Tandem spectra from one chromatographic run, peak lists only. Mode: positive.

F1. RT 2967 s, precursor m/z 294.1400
[169.076,100] [183.104,6] [196.112,21] [203.037,6] [214.123,16]
[223.123,40] [241.133,11] [277.110,8]

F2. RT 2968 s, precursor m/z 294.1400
[169.076,100] [183.105,5] [196.112,19] [203.037,5] [214.123,16]
[223.123,40] [241.134,9] [277.110,8]

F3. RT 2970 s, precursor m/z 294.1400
[169.076,100] [183.105,5] [196.112,19] [203.037,6] [214.123,17]
[223.123,41] [241.133,12] [277.110,8]

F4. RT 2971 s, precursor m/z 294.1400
[169.076,100] [183.105,5] [196.112,20] [203.037,6] [214.123,17]
[223.123,42] [241.133,11] [277.110,8]

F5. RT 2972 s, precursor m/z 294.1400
[169.076,100] [183.104,5] [196.112,19] [203.037,5] [214.123,17]
[223.123,40] [241.133,11] [277.110,8]

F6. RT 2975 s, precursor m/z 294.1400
[169.076,100] [183.104,7] [196.112,20] [203.037,6] [214.123,16]
[223.123,40] [241.133,11] [277.110,9]

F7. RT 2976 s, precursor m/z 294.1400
[169.076,100] [183.104,4] [196.112,20] [203.037,5] [214.123,16]
[223.123,37] [241.134,10] [276.195,3] [277.110,9]

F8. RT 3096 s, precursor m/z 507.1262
[69.034,100] [79.014,3] [148.022,15] [150.037,78] [164.053,5]
[176.053,13] [188.108,8] [218.065,27] [220.079,84] [230.045,6]
[244.061,31] [245.069,19] [256.079,4] [288.051,4] [320.022,15]
[339.409,4] [475.828,4]

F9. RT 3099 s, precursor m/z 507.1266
[69.035,100] [120.081,4] [129.864,4] [148.022,13] [148.110,4]
[150.037,100] [152.053,4] [164.052,4] [174.988,4] [176.053,14]
[188.107,7] [218.064,31] [220.079,93] [230.045,14] [244.060,39]
[245.069,21] [320.022,24] [435.764,4]

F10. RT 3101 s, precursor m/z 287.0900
[89.992,5] [134.015,6] [148.040,10] [199.075,10] [227.071,23]
[228.982,5] [235.871,7] [240.909,7] [241.086,25] [242.975,6]
[287.091,100]

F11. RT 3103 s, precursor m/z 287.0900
[104.024,4] [107.929,4] [148.040,7] [175.087,9] [199.076,11]
[227.071,33] [232.205,8] [241.086,20] [287.091,100]

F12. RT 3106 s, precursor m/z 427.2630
[175.087,52] [176.071,25] [177.066,21] [178.050,18] [178.069,5]
[178.123,5] [180.066,38] [234.185,52] [248.201,100] [264.196,5]
[302.215,3] [303.214,11] [304.214,4] [367.255,5] [395.253,69]
[409.252,6] [427.262,20]

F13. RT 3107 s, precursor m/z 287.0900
[57.954,2] [95.975,2] [148.039,12] [175.087,10] [199.076,11]
[227.071,30] [232.206,3] [240.911,3] [241.086,20] [287.092,100]

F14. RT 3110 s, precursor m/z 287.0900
[148.039,10] [175.087,8] [177.066,2] [199.075,9] [207.878,2]
[227.070,27] [232.206,6] [240.909,2] [241.087,16] [287.091,100]

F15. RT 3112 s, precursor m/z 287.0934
[51.013,1] [56.018,1] [148.039,11] [168.049,2] [175.087,10]
[177.065,2] [199.076,14] [223.075,3] [227.070,23] [232.206,3]
[235.026,2] [241.086,17] [287.092,100]

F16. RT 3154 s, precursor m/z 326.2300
[72.082,5] [144.045,13] [151.039,4] [168.066,20] [197.768,3]
[234.222,35] [249.872,3] [262.216,100] [280.227,13] [290.212,17]
[308.222,89] [326.232,41]

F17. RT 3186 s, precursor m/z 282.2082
[81.071,3] [83.087,2] [95.086,3] [96.045,3] [97.102,2]
[121.102,3] [123.116,2] [124.040,11] [138.055,3] [138.092,3]
[166.124,2] [197.113,3] [236.201,70] [240.197,4] [254.212,5]
[264.196,40] [266.267,3] [282.205,100]

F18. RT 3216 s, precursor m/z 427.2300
[83.086,3] [88.040,4] [95.086,5] [109.102,4] [130.050,18]
[132.012,39] [174.022,3] [175.087,75] [177.066,3] [179.180,3]
[197.190,3] [203.082,3] [236.201,11] [280.173,100] [399.263,6]
[409.208,4]

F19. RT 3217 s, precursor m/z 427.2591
[88.040,4] [95.086,5] [130.050,17] [132.012,43] [175.087,75]
[177.067,3] [236.201,11] [280.173,100] [399.265,6] [409.209,4]
[427.261,27]

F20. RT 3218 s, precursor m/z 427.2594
[83.087,3] [88.040,5] [95.087,5] [97.102,4] [109.102,5]
[130.050,19] [132.012,35] [175.087,82] [177.067,4] [197.191,3]
[203.082,3] [236.200,10] [280.173,100] [367.240,3] [395.238,3]
[399.262,6] [427.262,31]

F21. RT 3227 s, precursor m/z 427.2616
[83.086,7] [95.086,3] [109.102,3] [132.012,6] [175.087,100]
[177.066,4] [280.173,15] [395.243,9] [399.265,9] [427.261,37]

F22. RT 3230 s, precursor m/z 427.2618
[81.071,4] [95.087,4] [132.012,8] [135.056,3] [175.087,100]
[195.078,4] [203.082,4] [280.175,13] [395.252,14] [399.265,8]
[427.260,37]

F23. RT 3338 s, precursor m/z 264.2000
[81.071,3] [109.102,4] [147.038,4] [202.053,18] [211.058,5]
[220.065,57] [229.070,100] [236.202,19] [246.185,5]

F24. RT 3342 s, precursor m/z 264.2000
[147.038,4] [192.139,6] [202.053,19] [211.060,4] [220.064,52]
[229.070,100] [236.201,17] [246.186,7]

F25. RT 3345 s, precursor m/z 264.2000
[147.039,4] [201.163,3] [202.054,15] [205.122,10] [211.059,3]
[220.064,62] [229.070,100] [236.201,35] [238.074,4] [246.187,5]

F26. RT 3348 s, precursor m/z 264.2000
[95.086,3] [156.044,5] [192.138,5] [202.055,15] [205.123,3]
[211.060,5] [220.064,46] [229.070,100] [236.201,36] [246.185,6]

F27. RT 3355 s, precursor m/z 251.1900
[96.045,5] [122.060,17] [123.064,13] [136.076,62] [137.079,75]
[149.079,6] [152.107,10] [153.111,11] [154.131,5] [163.095,5]
[167.144,5] [168.147,7] [204.175,6] [205.178,60] [223.189,6]
[233.173,100]

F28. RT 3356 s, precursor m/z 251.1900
[71.087,4] [96.045,3] [99.081,4] [122.060,17] [123.064,13]
[136.076,63] [137.079,68] [148.076,4] [149.079,7] [152.107,7]
[153.111,11] [154.131,3] [167.143,4] [168.147,8] [204.175,5]
[205.178,60] [223.189,5] [233.173,100]

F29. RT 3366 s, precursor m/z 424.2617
[103.860,1] [110.097,2] [191.082,2] [206.191,3] [262.181,1]
[276.196,2] [315.171,2] [346.153,1] [364.238,3] [378.253,6]
[392.232,10] [406.249,5] [424.266,100]

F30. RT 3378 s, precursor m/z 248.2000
[54.067,4] [82.936,3] [91.934,4] [165.187,4] [188.107,16]
[192.138,43] [206.158,5] [221.214,4] [230.156,5] [248.201,100]

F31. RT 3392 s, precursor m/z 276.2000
[108.048,17] [161.097,6] [163.112,13] [173.096,7] [175.112,7]
[187.112,4] [189.091,17] [189.164,4] [199.148,9] [203.107,10]
[203.180,7] [212.201,71] [213.164,4] [231.174,26] [233.190,4]
[241.159,9] [248.200,4] [259.169,100]

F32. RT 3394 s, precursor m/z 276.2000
[108.048,17] [147.117,5] [161.096,5] [163.112,24] [175.112,11]
[189.091,18] [189.165,9] [199.149,13] [203.107,9] [203.180,9]
[212.201,70] [213.164,9] [217.159,9] [231.175,26] [241.160,12]
[248.201,11] [259.169,100] [261.149,5]

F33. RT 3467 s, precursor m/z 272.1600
[57.071,12] [58.074,5] [59.930,4] [71.087,5] [83.050,5]
[84.053,6] [95.867,5] [98.133,6] [103.076,7] [135.080,5]
[166.887,5] [214.073,6] [227.998,6] [272.162,100]

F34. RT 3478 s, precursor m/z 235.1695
[95.086,3] [175.149,4] [188.925,12] [189.092,3] [193.930,20]
[211.941,39] [217.085,5] [217.160,13] [235.168,100]

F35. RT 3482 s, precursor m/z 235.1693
[57.071,3] [109.959,3] [151.134,3] [170.916,3] [175.148,3]
[179.108,5] [188.926,14] [193.930,30] [211.941,38] [217.088,4]
[217.160,9] [235.168,100]

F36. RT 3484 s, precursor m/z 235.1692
[57.071,3] [96.927,2] [175.149,3] [179.107,5] [188.925,5]
[193.930,20] [211.941,33] [217.086,3] [217.159,3] [235.168,100]

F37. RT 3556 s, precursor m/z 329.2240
[83.086,3] [148.039,2] [165.066,57] [247.144,69] [288.193,29]
[329.222,100]

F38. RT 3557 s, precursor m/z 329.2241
[98.985,6] [165.066,60] [247.144,79] [288.193,29] [329.222,100]

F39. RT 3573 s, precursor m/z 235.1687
[51.065,1] [85.880,1] [100.982,1] [172.103,1] [175.149,1]
[188.925,6] [189.091,1] [193.930,13] [211.941,15] [217.087,2]
[235.167,100]

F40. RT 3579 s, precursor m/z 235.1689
[57.071,3] [79.108,1] [97.057,1] [107.934,2] [179.107,2]
[188.925,3] [189.093,2] [193.930,12] [211.941,22] [217.085,3]
[235.167,100]

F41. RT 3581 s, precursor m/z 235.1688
[56.003,2] [57.071,3] [71.019,2] [88.009,2] [147.117,2]
[179.107,2] [188.113,2] [188.858,2] [188.925,7] [192.136,2]
[193.930,21] [211.941,31] [235.168,100]

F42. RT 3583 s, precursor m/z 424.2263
[57.035,15] [59.050,1] [95.099,1] [99.081,1] [115.076,1]
[157.123,3] [189.066,1] [191.081,2] [204.880,1] [224.120,1]
[319.282,1] [322.858,2] [353.222,2] [379.236,1] [392.233,3]
[406.250,12] [407.233,2] [424.221,100]

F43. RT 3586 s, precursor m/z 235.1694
[57.071,4] [170.915,3] [188.926,10] [193.930,22] [211.941,38]
[217.086,4] [235.168,100]

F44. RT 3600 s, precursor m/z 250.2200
[108.045,3] [134.060,100] [137.133,3] [148.076,5] [204.175,3]
[226.955,3] [232.170,72] [250.217,65]

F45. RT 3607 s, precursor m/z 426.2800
[92.050,38] [93.046,8] [135.117,4] [161.071,17] [175.087,40]
[176.070,10] [177.066,43] [187.051,8] [191.180,16] [208.206,16]
[219.077,100] [234.185,7] [302.212,16] [303.207,32] [318.206,22]
[394.248,12] [408.264,67] [426.276,82]

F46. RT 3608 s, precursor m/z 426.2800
[92.050,37] [93.046,9] [161.071,21] [175.087,38] [176.071,11]
[177.066,41] [187.050,7] [191.180,13] [208.206,19] [219.077,100]
[234.186,4] [302.211,13] [303.207,36] [318.206,20] [391.238,3]
[394.248,14] [408.265,69] [426.275,94]

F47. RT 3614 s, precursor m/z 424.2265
[59.966,4] [100.106,4] [139.824,4] [177.066,18] [184.820,4]
[189.066,25] [191.081,35] [284.165,7] [353.221,6] [379.237,28]
[381.216,7] [392.233,45] [406.250,100] [407.233,19]

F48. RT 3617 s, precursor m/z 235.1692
[59.939,3] [115.924,3] [153.812,3] [179.107,6] [188.925,14]
[192.157,3] [193.929,35] [211.941,51] [217.087,7] [235.168,100]

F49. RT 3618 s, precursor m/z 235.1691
[57.071,5] [62.928,3] [158.083,3] [188.925,16] [193.930,37]
[211.941,55] [217.085,4] [235.168,100]

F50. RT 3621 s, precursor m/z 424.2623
[64.024,4] [177.066,7] [189.067,20] [191.083,20] [192.066,5]
[232.169,8] [284.166,9] [322.371,6] [340.169,6] [379.239,10]
[392.233,47] [406.251,100] [407.235,8] [424.265,99]

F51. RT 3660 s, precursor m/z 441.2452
[88.040,4] [130.050,17] [132.012,41] [236.200,10] [280.173,100]
[409.221,5]

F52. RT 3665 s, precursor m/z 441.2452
[130.050,13] [132.012,39] [236.201,11] [280.173,100] [409.221,8]

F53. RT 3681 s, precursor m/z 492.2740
[58.018,4] [94.030,50] [104.038,5] [104.920,5] [114.945,4]
[138.019,28] [188.034,100] [205.061,72] [238.180,20] [449.694,7]
[472.242,6]

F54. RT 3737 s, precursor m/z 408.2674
[74.098,2] [161.071,25] [208.168,3] [278.208,3] [308.262,3]
[376.238,28] [393.243,10] [408.266,100]

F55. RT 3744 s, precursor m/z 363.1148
[117.914,4] [222.033,4] [240.044,4] [254.024,8] [280.034,4]
[292.895,4] [296.106,4] [307.062,9] [310.087,15] [322.086,48]
[340.097,100]

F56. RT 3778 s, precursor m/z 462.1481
[86.027,3] [110.095,3] [144.810,3] [202.122,28] [203.131,100]
[216.138,26] [259.193,92]

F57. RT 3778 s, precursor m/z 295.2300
[57.071,100] [101.024,77] [165.169,66] [165.183,54] [168.959,73]
[221.117,99]

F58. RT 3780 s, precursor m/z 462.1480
[160.977,3] [202.123,28] [203.130,100] [216.138,23] [217.148,3]
[254.246,4] [259.193,78] [283.103,4] [321.139,4]

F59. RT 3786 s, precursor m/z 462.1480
[102.082,3] [158.119,3] [202.123,17] [203.130,100] [216.139,26]
[216.174,4] [259.193,81] [283.735,4]

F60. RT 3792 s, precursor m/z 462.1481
[61.074,5] [80.919,5] [111.051,7] [202.123,14] [203.130,100]
[216.139,34] [255.759,6] [259.193,75]

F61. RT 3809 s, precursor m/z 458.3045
[68.070,6] [70.087,6] [181.061,30] [200.082,6] [204.114,44]
[206.092,13] [260.104,25] [320.219,6] [385.913,6] [408.229,8]
[440.296,20] [458.310,100]

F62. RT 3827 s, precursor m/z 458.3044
[116.960,5] [131.908,5] [206.093,24] [257.117,5] [380.234,10]
[397.249,6] [408.231,8] [410.279,18] [440.295,43] [458.307,100]

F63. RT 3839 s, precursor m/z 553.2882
[205.043,100] [262.163,44] [424.242,58] [553.285,28]

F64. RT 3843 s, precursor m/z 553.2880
[205.043,100] [262.163,46] [424.242,66] [553.285,31]

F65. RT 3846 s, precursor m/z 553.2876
[130.050,3] [205.043,100] [262.163,43] [424.242,68] [553.285,33]

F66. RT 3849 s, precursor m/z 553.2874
[205.043,100] [262.163,44] [424.242,67] [553.285,31]

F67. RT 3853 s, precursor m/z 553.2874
[130.050,4] [205.043,100] [262.162,45] [349.195,4] [424.242,69]
[553.284,34]

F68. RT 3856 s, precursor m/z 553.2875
[205.043,100] [262.162,43] [424.242,66] [553.284,36]

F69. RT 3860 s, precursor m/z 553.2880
[205.043,100] [262.163,50] [264.183,4] [424.242,69] [553.284,39]

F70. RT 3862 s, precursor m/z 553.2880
[50.068,4] [112.957,5] [133.119,5] [205.043,100] [262.163,48]
[341.162,6] [346.056,6] [362.712,6] [422.265,6] [424.243,68]
[467.665,6] [472.551,6] [488.545,6] [553.283,34]

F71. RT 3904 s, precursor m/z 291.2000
[214.122,3] [246.185,43] [256.170,21] [274.180,100]

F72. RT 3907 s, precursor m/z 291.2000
[246.185,37] [256.170,22] [274.180,100]

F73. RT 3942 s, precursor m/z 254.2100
[52.911,5] [56.899,6] [69.071,7] [79.031,6] [81.071,13]
[83.087,10] [84.045,7] [95.087,12] [186.876,6] [226.219,10]
[236.202,12] [254.212,100]

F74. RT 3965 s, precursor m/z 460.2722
[94.030,4] [119.086,100] [135.080,29] [149.050,3] [165.136,3]
[178.050,19]

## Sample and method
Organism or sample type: Streptomyces coelicolor
Acquired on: Diones UltiMate 3000
Preparation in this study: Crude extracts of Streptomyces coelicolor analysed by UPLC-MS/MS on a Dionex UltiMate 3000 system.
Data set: Streptomyces data August 2019
Tags: Streptomyces
MassIVE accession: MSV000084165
